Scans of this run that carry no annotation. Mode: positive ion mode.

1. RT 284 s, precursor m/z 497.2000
195.042 100
441.133 97
497.197 53
196.045 50
197.046 44
440.132 37
165.031 13
371.189 10
370.186 7
246.097 6

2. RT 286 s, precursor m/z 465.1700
465.170 100
275.008 33
276.011 17
277.012 8
147.117 6
148.120 6
408.105 6
352.042 3
246.097 3
245.094 3

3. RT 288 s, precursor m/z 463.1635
407.027 100
274.957 34
350.981 15
253.095 6
245.104 5
189.018 4
408.112 3
313.142 3

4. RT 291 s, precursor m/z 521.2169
463.305 100
504.312 44
401.246 39
503.256 36
477.504 30
502.348 28
484.962 20
451.244 18
303.307 17
436.744 17

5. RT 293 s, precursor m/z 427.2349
269.090 100
409.099 48
410.190 34
369.368 28
367.214 21
328.889 17
390.978 13
418.705 12
267.124 11
279.092 11

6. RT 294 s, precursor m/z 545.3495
500.083 100
485.175 51
527.302 49
503.124 24
509.157 23
486.981 20
423.365 14
484.259 13
367.186 13
447.112 12

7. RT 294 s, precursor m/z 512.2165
457.094 100
387.149 55
331.086 54
164.929 42
133.086 34
198.991 32
431.786 30
401.032 13
439.134 8
195.043 8

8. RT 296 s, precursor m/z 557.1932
539.438 100
540.438 37
538.672 8
548.944 5
427.297 4
459.124 4
451.477 2
514.361 2
522.402 2
309.267 2

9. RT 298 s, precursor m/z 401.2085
245.041 100
188.957 36
345.121 6
241.041 6
301.111 5

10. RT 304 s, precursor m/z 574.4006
565.142 100
565.898 19
487.264 15
557.226 12
556.408 11
480.976 8
481.991 7
488.278 7
539.205 7
542.296 5

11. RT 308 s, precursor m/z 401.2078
245.062 100
188.979 34
345.208 17
301.053 7
241.035 6
344.210 6
383.266 5

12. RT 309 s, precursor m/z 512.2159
495.257 100
494.589 10
327.128 2

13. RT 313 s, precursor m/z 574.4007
565.550 100
557.200 71
487.344 30
488.321 20
184.169 19
556.368 18
403.198 7
516.415 5
310.164 5
566.433 5

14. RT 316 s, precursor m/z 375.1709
319.109 100
375.172 61
263.047 45

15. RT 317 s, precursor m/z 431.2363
245.094 100
375.172 46
189.031 28
319.109 24
301.156 13
263.047 4

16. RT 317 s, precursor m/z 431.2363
375.067 100
244.988 30
301.040 23
313.067 5

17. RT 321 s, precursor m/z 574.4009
557.173 100
487.292 18
556.462 13
565.429 12
488.378 10
431.221 9
184.036 6
516.174 6
432.297 4
499.938 3

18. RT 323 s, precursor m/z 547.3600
247.031 100
421.172 95
127.015 30
245.094 23
189.031 15
217.020 13
241.061 9
121.023 8
284.870 7
170.155 5

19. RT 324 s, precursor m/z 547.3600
421.058 100
246.916 60
487.146 35
491.111 21
530.256 16
529.224 13
448.855 7
245.008 7
488.302 7
422.119 6

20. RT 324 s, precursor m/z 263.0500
245.120 100
203.058 16
165.023 14
189.117 13
151.032 12
149.110 10
179.089 10
123.079 10
134.873 6
207.114 6

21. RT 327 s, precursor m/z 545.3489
245.032 100
419.266 55
527.199 25
446.095 20
459.957 17
487.124 14
488.950 13
509.435 13
451.030 12
267.049 10

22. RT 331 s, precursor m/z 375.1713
319.109 100
375.172 62
263.047 45

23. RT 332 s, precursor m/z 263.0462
245.173 100
203.245 14
149.178 11
123.123 9
164.998 9
207.012 6
137.137 6
135.181 6
175.159 5
121.099 5

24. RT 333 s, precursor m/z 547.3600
487.152 100
530.330 41
529.357 25
488.175 23
489.000 8
284.840 8
511.160 7
491.137 7
421.139 7
538.640 4

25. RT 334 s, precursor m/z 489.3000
377.178 100
376.175 59
433.241 40
375.169 11
391.794 11
432.236 10
321.115 7
320.112 5
409.805 5

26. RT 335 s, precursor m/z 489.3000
433.142 100
432.221 33
377.096 12
376.087 7
431.227 4

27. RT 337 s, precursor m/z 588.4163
463.080 100
227.090 27
571.214 17
570.365 16
557.148 11
488.809 11
489.932 9
529.165 9
553.318 8
525.157 8

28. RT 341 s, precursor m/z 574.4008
487.096 100
557.165 97
488.303 79
431.362 52
262.170 27
315.293 20
221.119 20
267.078 19
256.248 16
411.419 16

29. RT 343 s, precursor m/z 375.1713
319.109 100
375.172 62
263.047 45

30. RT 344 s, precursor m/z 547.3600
487.255 100
538.353 64
530.283 44
547.363 39
529.369 24
488.339 23
475.315 8
489.366 6
539.265 5
339.284 5

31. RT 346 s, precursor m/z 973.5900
487.169 100
375.052 51
431.130 42
319.012 11
262.916 4

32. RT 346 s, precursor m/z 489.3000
377.178 100
376.175 62
321.115 19
320.112 18
433.240 13
375.172 10
391.794 5
319.109 5
409.806 4
432.242 3

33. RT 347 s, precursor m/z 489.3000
433.149 100
432.222 30
377.097 12
376.109 8
431.288 3

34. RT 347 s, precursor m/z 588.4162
570.289 100
571.382 89
529.266 66
553.348 58
525.248 44
579.743 40
487.264 38
531.191 35
502.828 30
416.237 30

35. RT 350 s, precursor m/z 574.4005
487.211 100
556.374 86
557.314 73
488.283 54
431.276 16
453.772 16
315.047 13
539.706 12
533.215 11
529.429 11

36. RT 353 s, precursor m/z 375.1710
319.109 100
375.172 62
263.047 44

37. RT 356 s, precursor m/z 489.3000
433.175 100
432.224 34
377.138 12
376.204 8
431.218 3

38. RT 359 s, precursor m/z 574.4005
488.145 100
487.217 81
275.202 19
215.109 10
556.220 9
421.279 9
514.181 9
432.033 8
515.336 7
363.044 4

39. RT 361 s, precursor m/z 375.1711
319.109 100
375.172 60
263.047 45

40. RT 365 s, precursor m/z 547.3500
487.240 100
538.339 46
530.269 44
529.332 22
488.256 15
489.140 11
490.994 9
504.256 8
165.122 7
417.240 6

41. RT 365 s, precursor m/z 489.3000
433.238 100
472.308 67
432.167 32
377.172 10
376.151 6
471.363 4

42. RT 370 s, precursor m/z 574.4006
574.398 100
481.354 90
557.373 40
556.433 29
389.340 26
489.184 24
514.417 24
438.121 24
482.271 23
487.201 23

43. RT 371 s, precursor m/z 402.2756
385.342 100
384.154 57
343.240 48
394.341 36
367.358 28
296.147 19
343.965 16
364.314 13
212.175 13
188.180 12

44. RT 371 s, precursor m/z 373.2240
254.250 100
203.036 94
238.882 73
155.201 62
96.047 61

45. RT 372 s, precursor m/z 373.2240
373.221 100
355.245 91
356.137 37
357.088 32
317.182 29
341.259 26
249.240 26
299.169 23
254.260 19
233.181 19

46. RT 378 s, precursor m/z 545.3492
527.465 100
485.163 95
545.355 90
487.052 70
489.132 55
528.408 54
415.135 48
385.210 39
338.916 35
214.960 34

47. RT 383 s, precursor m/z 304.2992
212.216 100
287.145 47
286.243 40
91.054 10
213.171 9
268.151 7
243.907 5
193.131 5
262.960 4
287.927 4

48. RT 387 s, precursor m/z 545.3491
527.295 100
184.022 86
185.098 20
545.351 7
526.239 5
487.397 5
485.091 3
528.283 3
492.201 2

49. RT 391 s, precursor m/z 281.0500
263.178 100
207.034 43
206.051 37
245.204 27
264.259 25
239.226 13
262.264 12
205.031 11
221.228 8
149.023 8

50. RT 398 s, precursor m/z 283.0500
265.250 100
247.292 23
267.012 18
133.087 18
177.171 17
227.107 17
251.296 16
241.108 15
237.139 12
123.018 10

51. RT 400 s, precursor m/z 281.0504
263.241 100
264.144 37
207.198 31
206.054 24
265.011 16
123.054 16
205.203 13
245.287 12
111.046 9
81.068 9

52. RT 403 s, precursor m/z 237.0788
219.132 100
104.096 32
209.022 20
191.062 17
195.034 10
218.214 8
179.032 7
153.139 7
201.104 6
177.121 6

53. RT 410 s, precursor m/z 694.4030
147.047 100
191.073 26
145.068 18
221.084 18
189.094 10
133.086 8
103.021 8
235.100 6
639.200 5
239.095 4

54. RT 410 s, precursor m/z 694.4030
497.172 100
639.137 23
659.282 13
235.020 10
455.104 8
190.951 8
323.065 7
677.340 7
146.928 7
279.012 5

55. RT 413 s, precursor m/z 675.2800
619.218 100
563.154 75
675.281 35
389.146 13
618.223 10
507.092 10
562.160 9
333.083 6
200.989 2

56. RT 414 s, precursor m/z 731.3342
617.219 100
673.283 59
561.156 55
387.147 13
133.085 7
117.092 5
531.464 4
300.363 4
244.788 4
622.003 4

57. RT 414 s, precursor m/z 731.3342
673.173 100
713.254 15
714.310 8
671.377 4

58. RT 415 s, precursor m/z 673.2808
561.157 100
617.220 69
505.095 22
387.149 20
331.086 16
673.282 14
198.992 6

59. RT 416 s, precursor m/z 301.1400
240.178 100
301.136 92
283.227 13
255.216 5
123.076 4
227.090 4
245.195 3
98.099 3
231.143 3
284.348 3

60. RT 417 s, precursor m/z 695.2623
695.263 100
639.201 11
427.141 5
640.204 5
489.096 4
428.145 1
490.100 1

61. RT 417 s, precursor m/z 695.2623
639.117 100
640.135 69
641.129 55
489.039 15
491.069 8
490.103 7
454.198 6
427.087 5
678.409 4

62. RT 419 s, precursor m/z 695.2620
639.063 100
640.109 28
488.983 16
453.147 13
677.268 9
471.073 7
396.988 7
427.021 5
299.117 4
678.128 3

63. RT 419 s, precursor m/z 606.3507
147.047 100
145.068 24
191.074 23
189.094 14
221.084 10
103.021 7
133.086 4
117.073 4
235.100 3
161.099 3

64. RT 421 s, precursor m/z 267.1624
249.106 100
168.967 30
211.094 27
193.040 23
231.178 23
123.050 21
209.078 20
176.032 16
179.088 16
207.083 15

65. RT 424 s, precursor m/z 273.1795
255.128 100
231.115 27
256.220 21
227.142 15
245.277 10
212.994 10
187.239 9
147.104 8
163.112 7
217.154 6

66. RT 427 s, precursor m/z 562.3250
365.175 100
527.117 45
309.133 5
545.295 5
544.478 5
265.037 4
146.971 4
353.177 3
235.086 3
425.141 3

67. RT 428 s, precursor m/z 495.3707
267.165 100
439.132 13
285.105 11
477.382 4

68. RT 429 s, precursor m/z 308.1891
176.061 100
267.115 100
218.095 70
171.058 62
128.956 57
290.147 29
285.026 16
102.026 15
291.247 6
144.025 6

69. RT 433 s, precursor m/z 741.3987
683.346 100
627.284 40
219.174 16
571.222 8
383.198 7
327.135 4
741.391 4

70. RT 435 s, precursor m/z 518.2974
146.982 100
459.248 91
313.274 64
145.068 26
147.047 14
189.094 11
191.073 5
335.255 3
221.084 2
233.121 2

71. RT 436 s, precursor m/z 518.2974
459.191 100
321.106 43
483.179 24
501.210 7
500.229 3
353.246 2

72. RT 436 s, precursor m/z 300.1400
282.144 100
283.105 90
226.115 26
223.160 24
240.160 19
268.335 17
255.294 16
254.169 15
213.143 10
156.148 9

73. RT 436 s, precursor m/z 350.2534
171.120 100
143.089 15
115.094 14
133.104 7
218.157 7
135.084 4
117.073 3
144.120 2

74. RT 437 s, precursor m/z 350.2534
171.050 100
218.068 92
332.232 6
143.032 5
144.034 5
115.050 4
333.348 3
294.077 2

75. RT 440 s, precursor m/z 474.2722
333.321 100
189.094 71
147.047 29
145.070 23
358.152 22
389.159 17
303.792 15
175.056 15
207.855 14
402.746 14

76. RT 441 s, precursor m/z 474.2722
277.066 100
456.385 60
457.190 53
367.154 35
439.087 34
455.676 12
333.279 9
389.115 7
366.372 6
276.284 5

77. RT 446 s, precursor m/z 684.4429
635.311 100
650.319 85
652.280 39
569.356 22
634.347 14
628.282 10
607.399 7
429.031 6
666.343 5
667.321 4

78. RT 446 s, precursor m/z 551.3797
492.308 100
146.982 99
346.333 56
551.381 22
368.315 6

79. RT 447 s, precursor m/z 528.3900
184.073 100
273.616 14
306.624 13
175.728 12
271.534 10
187.338 10
113.802 10
208.697 10
152.707 9
111.611 9

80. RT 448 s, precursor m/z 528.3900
511.381 100
184.076 50

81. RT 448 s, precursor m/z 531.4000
184.073 100
185.077 36
186.077 27
513.395 3
104.107 3

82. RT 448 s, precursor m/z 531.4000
513.353 100
184.020 86
184.990 35
512.387 26
185.996 24
511.391 4

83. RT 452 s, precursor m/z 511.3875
452.267 100
210.073 11
492.555 10
451.442 7
192.093 5
453.253 5
493.507 4
491.536 3
211.082 3
193.040 3

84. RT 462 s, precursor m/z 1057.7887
529.399 100
184.073 95
104.107 54
530.402 22
511.389 18
512.392 4
185.077 4
258.110 3
125.000 3
346.333 2

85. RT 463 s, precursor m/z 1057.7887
529.355 100
632.444 29
511.349 17
543.363 6
528.623 6
530.297 2

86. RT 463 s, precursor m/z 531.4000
184.073 100
104.107 43
185.077 37
186.077 26
531.405 17
105.110 13
513.394 11
348.339 3
125.000 2

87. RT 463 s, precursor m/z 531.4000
513.382 100
512.409 26
184.039 22
185.056 8
186.070 6
511.411 4

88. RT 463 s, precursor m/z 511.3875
511.389 100
452.316 16
163.016 4
453.319 4
125.000 2
181.026 2
184.074 1
272.297 1
316.323 1

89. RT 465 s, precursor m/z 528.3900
184.073 100
104.107 45
528.392 39
510.382 11
345.325 2

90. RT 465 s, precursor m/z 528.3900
511.319 100
510.442 98
184.001 49

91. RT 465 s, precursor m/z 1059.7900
184.073 100
104.107 63
530.402 57
529.399 39
531.405 37
185.077 18
105.110 11
512.391 11
511.388 7
186.077 6

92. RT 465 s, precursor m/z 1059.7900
530.356 100
529.356 75
531.335 49
633.488 30
634.465 19
512.378 19
632.436 18
511.378 14
513.366 10
544.379 8

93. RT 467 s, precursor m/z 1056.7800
184.073 100
104.107 60
528.392 56
529.399 53
510.382 9
511.390 8
258.110 3
125.000 3

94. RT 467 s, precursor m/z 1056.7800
528.352 100
529.345 99
631.401 27
632.449 27
511.317 17
510.325 16
542.345 6
543.344 5
997.714 2

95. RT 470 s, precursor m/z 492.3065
492.307 100
146.982 21
346.333 13
448.281 3
345.327 1
368.316 1

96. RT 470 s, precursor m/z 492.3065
346.233 100
146.860 85
448.186 47
368.230 43
474.318 8
483.806 8
447.423 4

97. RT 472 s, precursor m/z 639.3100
583.248 100
527.185 30
582.245 22
639.311 17
526.183 14
394.089 8
395.091 7
393.086 4
338.027 3
337.023 3

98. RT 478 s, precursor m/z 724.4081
638.199 100
637.298 75
706.452 41
659.412 33
660.337 28
581.233 19
664.440 17
563.409 13
516.015 12
195.066 12

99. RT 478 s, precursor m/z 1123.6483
487.304 100
469.366 19
346.304 15
486.271 4
272.292 2

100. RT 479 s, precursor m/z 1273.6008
581.242 100
525.175 38
637.308 31
469.092 11
393.089 10
761.708 5
1204.421 5
699.599 5
284.981 5
225.788 5

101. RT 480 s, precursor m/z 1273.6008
637.267 100
581.226 43
525.148 15
469.136 3

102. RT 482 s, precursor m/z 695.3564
686.837 100
656.840 66
678.332 49
658.827 33
638.287 25
632.283 17
492.677 17
507.294 16
613.613 16
505.523 15

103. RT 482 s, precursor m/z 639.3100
583.248 100
527.186 28
582.246 21
639.312 16
526.183 14
394.090 8
395.091 7
393.086 4
338.027 3
339.029 2

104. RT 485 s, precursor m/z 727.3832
669.331 100
613.268 79
369.182 33
557.207 20
670.335 15
614.274 8
727.392 7
313.119 6
525.150 5
370.185 2

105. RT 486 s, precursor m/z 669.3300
369.183 100
613.270 86
557.208 52
669.333 40
313.120 32
614.274 25
181.026 21
370.186 18
283.110 13
558.211 12

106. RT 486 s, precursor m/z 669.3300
613.417 100
369.194 15
557.201 15
612.619 5

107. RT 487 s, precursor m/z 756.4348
669.331 100
613.268 94
369.182 45
670.335 38
614.273 26
557.206 25
313.119 8
370.186 7
558.206 4
181.027 4

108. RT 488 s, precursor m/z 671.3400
615.275 100
370.186 65
671.338 57
559.212 45
371.188 44
614.272 44
369.183 44
558.210 30
314.123 17
181.026 17

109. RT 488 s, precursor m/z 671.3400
614.316 100
615.216 81
613.348 13
558.228 7
370.198 7
369.206 5
559.216 5
371.205 3
557.214 2

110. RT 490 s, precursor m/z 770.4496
669.243 100
670.283 4
597.381 3
671.206 2

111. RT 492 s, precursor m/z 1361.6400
692.315 100
693.320 58
691.313 56
696.446 3
874.080 3
141.040 3
185.939 3
178.154 3
728.070 3
990.998 3

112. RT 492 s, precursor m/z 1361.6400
692.256 100
693.238 62
691.249 61

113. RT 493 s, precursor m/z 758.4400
671.242 100
670.282 47
669.173 19

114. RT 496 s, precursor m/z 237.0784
219.198 100
191.227 15
135.111 9
165.193 7
209.136 6
104.085 6
201.245 6
125.004 5
128.994 4
177.179 3

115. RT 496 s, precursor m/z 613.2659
369.183 100
557.208 87
313.120 85
613.270 63
181.026 28
558.211 21
283.110 20
370.186 16
501.145 11
245.094 10

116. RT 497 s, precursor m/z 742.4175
669.331 100
613.269 71
369.182 35
557.203 19
313.120 5
742.426 4
631.690 3
715.711 3
304.155 3
639.264 3

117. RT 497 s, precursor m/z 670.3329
615.275 100
370.185 65
371.188 46
614.272 45
559.212 44
369.182 43
558.210 31
181.026 18
314.123 18
313.120 17

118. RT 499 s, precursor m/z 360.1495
343.009 100
311.111 74
119.031 67
240.302 44
303.310 35
255.152 31
268.017 23
287.101 18
341.112 18
290.100 18

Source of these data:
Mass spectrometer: LTQ Velos ETD
Sample: method: LC-MS/MS lipidomics, positive mode; run type: pooled QC
Dataset: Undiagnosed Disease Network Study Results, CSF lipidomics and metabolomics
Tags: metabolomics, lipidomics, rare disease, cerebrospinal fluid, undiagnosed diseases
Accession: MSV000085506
